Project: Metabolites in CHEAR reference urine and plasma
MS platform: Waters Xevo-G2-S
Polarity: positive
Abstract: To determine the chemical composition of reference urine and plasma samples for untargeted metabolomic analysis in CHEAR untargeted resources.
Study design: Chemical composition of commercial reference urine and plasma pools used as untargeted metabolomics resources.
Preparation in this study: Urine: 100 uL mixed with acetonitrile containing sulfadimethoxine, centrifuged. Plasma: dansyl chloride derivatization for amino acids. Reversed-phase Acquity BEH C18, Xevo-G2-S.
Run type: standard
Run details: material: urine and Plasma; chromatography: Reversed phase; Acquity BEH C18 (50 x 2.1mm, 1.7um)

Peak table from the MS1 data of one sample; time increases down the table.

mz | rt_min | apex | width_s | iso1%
230.152 | 6.38 | 1.9e2 | 18 | -
194.109 | 6.39 | 7.4e2 | 11 | -
275.941 | 6.39 | 4.7e2 | 12 | -
557.274 | 6.39 | 4.0e2 | 28 | -
224.996 | 6.39 | 3.2e2 | 8 | -
427.836 | 6.39 | 2.3e2 | 7 | -
135.990 | 6.41 | 4.7e2 | 18 | -
142.963 | 6.41 | 4.0e2 | 10 | -
335.867 | 6.41 | 3.7e2 | 7 | -
349.188 | 6.41 | 2.7e2 | 6 | -
190.977 | 6.41 | 2.6e2 | 11 | -
170.957 | 6.41 | 2.1e2 | 9 | -
89.506 | 6.43 | 6.4e2 | 16 | -
139.993 | 6.43 | 6.2e2 | 7 | -
282.914 | 6.43 | 5.5e2 | 5 | -
274.050 | 6.43 | 3.5e2 | 12 | -
523.866 | 6.43 | 3.1e2 | 12 | -
139.968 | 6.43 | 2.8e2 | 18 | -
300.898 | 6.43 | 2.4e2 | 7 | -
158.158 | 6.43 | 2.2e2 | 8 | -
107.063 | 6.44 | 6.5e2 | 8 | -
283.168 | 6.44 | 5.5e2 | 10 | -
108.066 | 6.44 | 5.1e2 | 13 | -
239.145 | 6.44 | 4.2e2 | 7 | -
313.918 | 6.44 | 3.5e2 | 4 | -
537.535 | 6.44 | 3.2e2 | 14 | -
201.991 | 6.46 | 6.6e2 | 18 | -
195.988 | 6.46 | 6.1e2 | 24 | -
158.152 | 6.46 | 5.5e2 | 21 | -
344.224 | 6.46 | 3.4e2 | 9 | -
249.944 | 6.46 | 3.3e2 | 17 | -
172.982 | 6.46 | 3.3e2 | 15 | -
105.959 | 6.46 | 3.0e2 | 14 | -
282.908 | 6.48 | 5.6e2 | 10 | -
138.997 | 6.48 | 4.6e2 | 16 | -
195.125 | 6.48 | 3.8e2 | 11 | -
225.130 | 6.48 | 2.8e2 | 6 | -
132.531 | 6.48 | 2.6e2 | 12 | -
299.904 | 6.48 | 2.5e2 | 12 | -
138.992 | 6.49 | 7.1e2 | 22 | -
